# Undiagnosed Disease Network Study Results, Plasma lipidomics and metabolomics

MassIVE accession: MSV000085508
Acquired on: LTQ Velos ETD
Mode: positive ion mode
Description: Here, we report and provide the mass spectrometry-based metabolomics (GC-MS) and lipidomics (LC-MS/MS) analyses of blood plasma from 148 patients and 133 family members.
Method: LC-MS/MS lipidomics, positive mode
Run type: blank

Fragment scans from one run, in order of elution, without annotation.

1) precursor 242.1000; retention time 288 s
107.0041 4
115.1511 2
139.0908 3
156.0872 15
157.0085 14
167.0186 2
168.1631 7
170.1629 4
171.0219 7
172.1891 3
184.0608 17
192.1863 3
198.1525 16
198.9582 5
200.0804 12
200.8921 7
214.2346 28
223.1852 19
224.1772 100
225.2490 35
226.1237 10

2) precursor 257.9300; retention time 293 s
135.9318 4
141.0431 3
142.0490 19
155.1648 4
156.1254 6
173.1315 8
174.9878 2
182.1079 2
182.9080 7
197.8077 6
201.2102 3
202.1982 6
212.9956 15
215.2053 5
221.0868 4
222.1268 3
229.2635 17
239.1842 37
240.1677 100
241.1389 52
241.8881 2

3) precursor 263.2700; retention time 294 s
104.9922 50
121.9577 2
132.1384 100
142.9471 3
164.9301 33
180.9778 3
204.9400 5
220.8884 6
244.8959 3
245.2264 2

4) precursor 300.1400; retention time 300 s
82.1030 5
86.0955 4
111.9391 3
130.0771 4
166.1054 4
168.2065 5
169.1407 4
172.1925 4
197.2000 4
199.0556 6
205.0664 5
207.9351 5
212.9363 3
215.0095 4
229.2781 4
234.1689 3
236.9158 2
240.0761 12
241.0375 11
264.1715 3
282.2411 100
283.1539 66

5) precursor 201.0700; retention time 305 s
109.1284 5
124.1583 3
140.0426 3
140.9201 27
142.0733 34
158.0080 6
159.0321 8
160.0012 100
172.2220 3
173.1081 22
183.1123 11
184.2239 18
192.1222 8

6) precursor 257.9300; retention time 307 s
88.1017 4
115.1509 4
126.1063 6
135.0009 7
142.0402 12
158.1990 3
170.0900 11
173.1155 4
178.1877 4
187.0135 3
188.1704 2
199.1311 8
201.1523 11
214.1201 15
215.9860 5
223.1720 2
229.2093 15
239.2891 25
240.1720 100
241.1578 30

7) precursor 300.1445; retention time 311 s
114.0950 6
122.9923 10
125.0052 5
129.0938 6
154.1074 9
159.0772 9
167.9785 6
198.2132 12
199.2073 9
210.8330 7
213.2364 11
215.0587 11
237.1895 7
241.1698 42
241.9047 12
243.0442 12
257.0406 8
259.0334 11
266.1505 13
267.2090 4
271.9274 14
283.2726 100

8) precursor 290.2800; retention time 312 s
127.1015 4
162.9671 4
169.0843 8
179.0932 2
184.9558 3
189.9876 5
191.0814 8
202.2322 5
205.0880 5
227.1404 26
229.0431 4
229.8213 3
231.1164 10
233.0604 9
245.8665 2
247.0332 4
248.1575 8
249.2727 2
255.2939 12
260.0067 2
262.3221 8
273.1978 100

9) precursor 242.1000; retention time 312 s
106.0648 1
171.1127 1
201.0689 1
214.2169 1
242.0960 100

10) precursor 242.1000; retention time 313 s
83.0478 3
98.9987 5
100.1385 7
129.1077 13
141.0084 13
154.1408 16
156.1943 13
165.1550 5
169.0522 7
181.1654 12
182.1691 62
183.1302 37
186.0017 7
196.9833 20
200.2518 17
201.1344 29
204.1057 6
207.0508 9
210.2139 5
214.2420 100
225.1490 41

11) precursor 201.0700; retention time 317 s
119.0655 4
142.0364 3
151.0868 13
157.1980 8
159.0823 26
160.0061 100
167.1140 2
173.1694 12
183.0713 51

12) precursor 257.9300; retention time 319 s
98.9752 100
119.8914 7
142.1591 26
143.1432 8
144.1461 14
156.1729 12
172.9423 15
186.0580 9
214.9539 42
239.2209 15
257.9333 42

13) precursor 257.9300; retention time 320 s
85.0552 4
124.1237 3
136.8360 3
146.0872 4
153.1956 6
157.1775 5
157.8850 4
169.2170 7
170.1719 20
171.1142 4
172.1715 5
173.1339 13
183.1360 20
197.0951 17
198.0836 7
214.0583 4
215.1731 18
222.9131 13
226.2242 4
239.2889 78
240.2782 100
243.0875 5

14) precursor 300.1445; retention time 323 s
124.9190 8
141.1412 11
168.1400 9
169.0241 10
186.1615 6
199.1997 16
200.2122 8
208.0973 16
212.2424 13
215.0841 7
225.1626 12
240.0807 17
240.9961 13
242.2491 11
255.2862 8
258.2605 7
259.1846 13
262.8421 6
265.3244 11
272.2345 10
282.2250 100
283.2316 81

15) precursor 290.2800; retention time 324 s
72.0093 2
127.1033 3
128.9780 7
164.0194 10
169.0855 22
170.0457 4
176.1104 5
183.1469 3
203.0890 4
205.0858 3
207.0435 3
216.1419 3
227.1420 23
229.9207 12
231.1747 4
248.0938 13
249.1125 3
255.1346 7
262.2766 5
270.9857 3
273.1476 100
281.8494 5

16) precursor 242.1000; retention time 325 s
106.0649 1
201.0700 1
214.2170 1
242.0960 100

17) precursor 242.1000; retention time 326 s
111.1261 10
121.1056 11
128.1387 14
129.0680 16
138.0645 20
155.1176 18
157.0927 29
158.1164 21
181.1224 24
182.1591 65
183.1443 36
184.1875 29
186.1266 21
194.0557 12
199.1973 15
200.0775 16
200.9740 12
205.2150 9
208.1015 17
214.1052 63
224.1776 100
225.0704 13

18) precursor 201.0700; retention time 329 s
59.0318 22
95.0504 8
100.1317 7
101.1263 33
115.0260 7
116.9472 9
140.9443 45
141.9011 100
145.1211 62
157.8798 41
168.9517 11
170.0191 19
172.8517 16
182.9872 42
183.7874 27

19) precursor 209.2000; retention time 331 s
82.0838 4
85.1224 5
88.9838 2
100.1201 8
111.1257 4
121.1263 4
139.1799 24
149.1001 46
153.1614 8
163.1414 12
167.0056 32
177.1841 4
181.1347 10
182.1091 28
191.0960 100
192.2290 3

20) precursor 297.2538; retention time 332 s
97.1070 3
115.9879 5
121.0012 2
128.1396 3
135.1088 10
149.1697 4
155.1409 3
177.1428 3
182.1762 4
209.1899 6
221.0031 3
236.0219 4
237.1287 9
237.9297 4
239.1158 7
251.1459 6
255.0681 8
261.1254 14
265.2063 11
269.2305 5
279.2495 100
280.2960 18

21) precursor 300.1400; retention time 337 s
59.0520 3
95.0989 3
160.1853 5
161.0899 6
199.9326 3
200.9189 10
202.2342 9
206.1357 5
209.0955 4
212.2408 6
225.2592 14
227.0662 3
235.1391 5
240.1916 16
242.2421 12
254.2838 9
255.1974 3
257.9780 11
259.2026 5
268.2312 7
282.1644 100
283.2602 99

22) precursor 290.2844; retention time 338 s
128.0790 2
128.9494 3
169.1357 4
184.9117 4
204.9895 3
206.1450 6
208.1573 2
216.2059 3
219.8202 18
221.1584 4
227.1801 11
228.0970 2
230.0870 6
231.1514 8
232.0435 7
233.2178 2
249.1856 3
272.1640 13
273.1214 100

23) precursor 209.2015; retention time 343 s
99.0097 10
112.9483 4
121.1049 3
123.9512 2
134.9597 3
139.0972 21
147.0310 4
148.9475 54
151.0231 9
153.1286 16
163.0962 2
164.9790 4
166.9016 39
177.0688 6
181.1042 8
182.1192 12
189.7919 14
190.9597 100

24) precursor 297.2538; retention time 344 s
86.0956 3
95.0814 2
109.0022 3
156.1687 13
157.1294 3
167.1612 3
180.9488 2
225.2616 3
237.1983 7
239.1307 4
243.2325 2
251.2561 6
254.8789 7
261.0944 10
269.2698 3
279.2822 100

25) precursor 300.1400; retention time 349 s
136.1052 5
159.1010 7
160.0161 4
165.0885 4
172.0939 5
185.8830 6
186.9254 7
205.0256 4
213.1155 7
214.1842 4
226.0610 11
230.2118 4
240.1013 16
241.1104 12
249.1707 4
253.9422 10
255.8943 12
264.1926 8
265.1880 10
268.0502 4
282.1354 100
283.1446 55

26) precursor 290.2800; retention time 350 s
129.0537 8
159.9424 6
166.8609 7
169.0763 18
179.1588 3
189.1255 3
197.1915 5
204.1895 3
214.1505 3
216.7746 4
227.1460 31
228.1248 4
230.1559 7
233.9991 5
245.2162 3
247.2014 4
248.1017 7
248.7613 3
249.7738 5
255.1830 13
272.3316 23
273.1961 100

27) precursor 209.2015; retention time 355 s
121.1333 7
133.1557 5
135.0854 12
139.1406 27
146.8490 6
148.8896 91
150.9420 18
151.9411 10
152.9328 4
164.0824 3
167.0994 28
181.1231 4
182.1653 14
190.9842 100
192.0471 6

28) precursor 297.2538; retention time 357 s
79.1030 4
115.8865 8
133.0564 4
135.0047 5
137.0421 6
156.1805 13
165.1213 6
181.9235 7
209.0788 17
210.9780 3
233.2653 6
237.1555 10
239.1094 11
246.9326 4
251.2359 15
252.2108 3
255.1994 5
261.2238 13
265.7553 3
269.2519 16
279.1856 100
280.1193 9

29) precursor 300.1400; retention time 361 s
111.0611 7
127.0144 7
184.2308 4
186.0951 9
199.0201 10
200.0731 23
209.0316 9
212.2375 10
213.1920 18
226.1072 5
229.2827 12
240.2902 14
241.2543 4
249.2505 22
254.0951 12
254.9173 7
256.1617 23
258.1794 15
268.2817 6
272.2137 5
282.2025 100
283.2035 90

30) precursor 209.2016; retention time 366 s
83.0733 5
100.1267 8
103.1008 6
111.0062 3
138.1403 4
139.1278 15
139.9571 3
148.9487 69
149.9792 22
151.0923 4
152.1856 4
153.1360 14
163.1312 4
166.9776 72
177.0519 3
182.1950 26
185.9444 6
189.7700 3
191.0044 100
206.1908 5

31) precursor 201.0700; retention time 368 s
98.9751 1
142.0349 2
159.9701 1
201.0691 100

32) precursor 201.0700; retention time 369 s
73.0570 12
83.0741 64
99.0572 14
102.0661 18
141.1228 44
155.1828 100
158.0873 10
159.9700 76
173.1816 10
184.1321 9

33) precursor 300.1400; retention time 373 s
88.0929 4
114.1317 4
120.0914 4
145.1133 3
159.1583 4
172.1753 10
199.0953 5
210.0230 3
212.1182 5
215.0311 6
224.2156 4
227.1993 4
229.0963 3
240.8754 14
242.1836 4
254.0977 6
257.0948 4
268.2206 9
269.2816 8
272.1148 11
282.1492 100
283.2232 48

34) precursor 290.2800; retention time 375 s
164.1768 2
169.1523 5
225.9737 2
226.9914 24
227.9406 2
231.1958 4
245.2256 2
249.2017 3
260.2599 3
262.3279 4
272.1523 12
273.1550 100
274.1818 4

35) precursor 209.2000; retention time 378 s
83.0115 4
107.1089 6
121.1251 3
123.0890 3
135.1616 6
139.1450 17
145.1169 5
149.0782 62
151.1411 3
152.1748 3
166.1433 14
167.1174 31
173.1128 3
181.1496 3
191.0466 100

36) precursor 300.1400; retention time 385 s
97.0740 9
110.1114 6
114.0976 9
151.0875 7
167.9926 7
169.1098 10
188.9952 11
226.1204 22
227.0558 7
230.2119 34
239.2272 9
239.9800 10
240.9886 14
241.9777 14
254.1526 12
259.0279 12
264.2427 10
265.1138 9
268.2263 12
272.1364 15
282.2769 100
283.0768 85

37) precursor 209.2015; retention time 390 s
100.1065 4
112.9815 2
120.9477 2
123.0871 4
124.0649 7
139.1682 10
148.9706 54
150.1337 6
151.0798 10
152.9943 4
166.2174 2
167.1243 39
167.8621 4
181.0429 9
182.1956 33
189.1385 19
191.0016 100
192.0459 6

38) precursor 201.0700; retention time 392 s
114.0189 12
140.0385 7
141.8605 24
159.9357 100
169.1339 26
182.9417 20

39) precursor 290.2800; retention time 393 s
112.9216 6
167.0014 4
169.1202 8
204.1163 6
205.0734 3
221.8825 2
227.1354 31
230.2535 6
231.1518 6
231.9402 3
243.1514 3
245.2736 5
248.1883 4
248.9516 3
255.1165 4
262.0869 10
272.2628 17
273.1236 100
274.2347 3

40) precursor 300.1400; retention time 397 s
106.0384 13
114.0891 11
154.0883 6
184.9870 6
189.2242 6
196.9807 11
199.0356 7
214.2708 11
229.1136 5
230.1654 5
237.1393 5
241.1735 16
242.7314 6
254.1002 11
255.0855 7
255.9723 8
258.1810 11
264.3037 8
265.1772 15
268.2458 10
282.1361 100
283.1702 68

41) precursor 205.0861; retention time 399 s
122.0708 7
152.8469 9
163.1120 16
175.1982 7
178.9612 15
187.1128 8
205.0876 100

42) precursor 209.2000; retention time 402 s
95.1141 4
100.1144 15
111.0308 3
121.0498 5
133.1450 4
135.0361 3
139.0314 24
148.9970 58
151.1748 3
153.1609 8
163.0971 2
166.8748 47
173.0991 3
177.1042 3
181.0098 3
182.1586 27
190.0267 3
191.0344 100
192.0544 11

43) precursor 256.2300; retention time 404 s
98.9752 13
125.1321 1
141.1275 3
143.1432 31
168.1388 1
169.1270 2
172.1698 2
210.2226 1
213.9697 1
214.8710 1
214.9541 4
228.2330 2
238.1805 1
238.2168 29
239.2127 1
256.2273 100

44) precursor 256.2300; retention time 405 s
88.0597 22
125.0491 2
141.0503 5
143.0346 33
169.0592 5
172.1149 3
196.0891 3
196.9843 2
228.2538 6
238.1469 100
239.1552 10

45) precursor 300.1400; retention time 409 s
106.0245 9
129.0695 4
136.1020 4
146.0334 10
156.1745 6
158.1471 13
168.0605 4
171.9634 5
186.0625 4
200.1217 10
213.1694 11
221.9478 5
230.1969 5
236.2115 13
240.7872 23
241.8447 13
253.8885 4
257.9939 7
268.1909 9
272.1669 15
282.1181 100
283.1935 86

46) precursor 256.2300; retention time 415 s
97.9912 1
98.9752 14
116.1073 1
123.1172 1
141.1277 4
143.1433 32
168.1382 1
169.1321 2
172.1703 2
210.2225 1
213.9704 1
214.9542 5
228.2327 2
238.2170 29
239.2125 1
256.2274 100

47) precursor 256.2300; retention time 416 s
88.0986 23
125.1512 3
141.1399 5
143.0353 41
169.1257 2
172.0732 4
196.9287 2
199.1265 2
215.0625 2
238.2187 100
239.2063 9

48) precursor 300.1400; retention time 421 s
114.0471 8
117.0477 6
123.0333 10
180.9290 8
198.1835 11
199.8780 12
205.1732 7
212.1751 8
213.1013 9
215.0430 8
226.1476 8
230.0943 9
239.8770 22
241.2465 14
252.1967 7
254.1880 12
256.1787 10
268.2704 10
269.2894 9
272.2604 6
282.1906 100
283.2747 94

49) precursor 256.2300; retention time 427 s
97.9910 1
98.9751 18
116.1072 1
116.9857 1
123.1168 1
141.1272 3
143.1431 32
168.1388 1
169.1316 2
172.1695 2
210.2215 1
213.9694 1
214.8704 1
214.9543 7
228.2318 2
238.1807 1
238.2167 29
239.2104 1
256.2270 100

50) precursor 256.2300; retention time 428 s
88.0936 19
141.0932 6
143.0411 35
195.9113 6
221.0285 2
228.2899 5
238.2373 100
239.1720 5

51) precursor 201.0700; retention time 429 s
88.1097 65
111.0041 11
115.0180 22
119.0411 5
140.9750 58
141.9287 92
145.1275 5
155.1120 24
159.9344 100
168.1174 23
183.1759 31
184.1905 56

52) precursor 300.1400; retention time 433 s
76.0351 3
99.0201 6
107.9452 8
109.9480 5
117.0797 3
126.1349 6
172.2003 24
186.0896 7
197.1374 10
198.2360 6
212.1300 16
215.0295 10
230.1182 15
242.3043 8
254.2134 11
256.2591 4
258.1772 4
259.0301 5
265.3221 5
282.1483 94
283.1836 100
283.8275 10

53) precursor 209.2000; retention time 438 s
100.1092 8
121.0900 6
123.0051 6
124.0602 4
133.0514 3
135.0127 8
137.0929 5
139.0069 17
148.9014 54
149.8664 2
151.1224 4
153.1807 10
163.0576 5
165.0966 4
167.0609 23
177.0629 6
182.1478 28
191.1028 100

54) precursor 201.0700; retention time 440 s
71.0196 5
88.1118 80
99.0152 5
101.0265 4
109.0870 7
127.0246 15
128.9255 4
139.9230 10
141.0720 32
142.0674 37
145.1110 27
155.1385 8
158.1384 9
159.0284 24
159.9756 100
173.0057 25
178.1089 3
181.0665 6
183.1121 33
184.0986 10

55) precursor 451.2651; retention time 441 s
133.0050 12
235.1996 11
257.1917 8
263.1671 15
270.2680 8
283.2922 8
334.9475 16
365.9169 10
373.1907 9
388.2216 10
391.0821 23
392.1054 8
393.1277 18
403.3085 9
405.3575 8
409.3038 14
410.1568 14
415.1668 21
428.1393 7
432.7778 41
433.4011 100
434.2664 21

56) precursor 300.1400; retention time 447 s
135.0475 6
137.0303 4
152.1098 6
166.0197 8
168.1743 5
185.1664 10
199.0639 8
215.0042 5
222.1991 5
225.9413 13
240.8578 6
243.0526 6
252.0166 7
254.2072 14
256.2054 4
258.0292 11
268.2303 24
269.2256 10
272.2350 27
279.2942 9
282.1165 97
283.0839 100

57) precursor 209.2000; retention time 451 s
100.1351 21
124.0987 3
149.0529 38
151.0172 3
152.1909 7
153.1367 5
163.1364 12
168.0226 2
177.1372 2
179.2024 7
180.1648 3
182.2222 43
191.0242 100

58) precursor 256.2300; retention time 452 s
98.9752 24
141.1275 2
143.1432 31
168.1380 1
169.1327 2
172.1695 1
213.9698 2
214.9541 8
228.2316 2
232.1899 1
238.1812 2
238.2168 29
239.2127 1
256.2271 100

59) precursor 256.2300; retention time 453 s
141.1005 2
143.0530 33
169.0793 3
170.1734 3
172.2184 3
197.0706 4
238.1922 100
239.1636 11

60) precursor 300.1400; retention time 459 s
111.0793 2
142.1785 2
144.1555 5
151.0247 2
158.1238 2
199.2471 2
200.1387 9
212.0797 4
215.0015 13
226.1467 6
227.1166 2
240.0243 8
241.0405 13
255.2316 2
258.3210 5
264.2432 4
265.0899 6
268.2373 20
274.9633 4
282.1857 70
283.1318 100
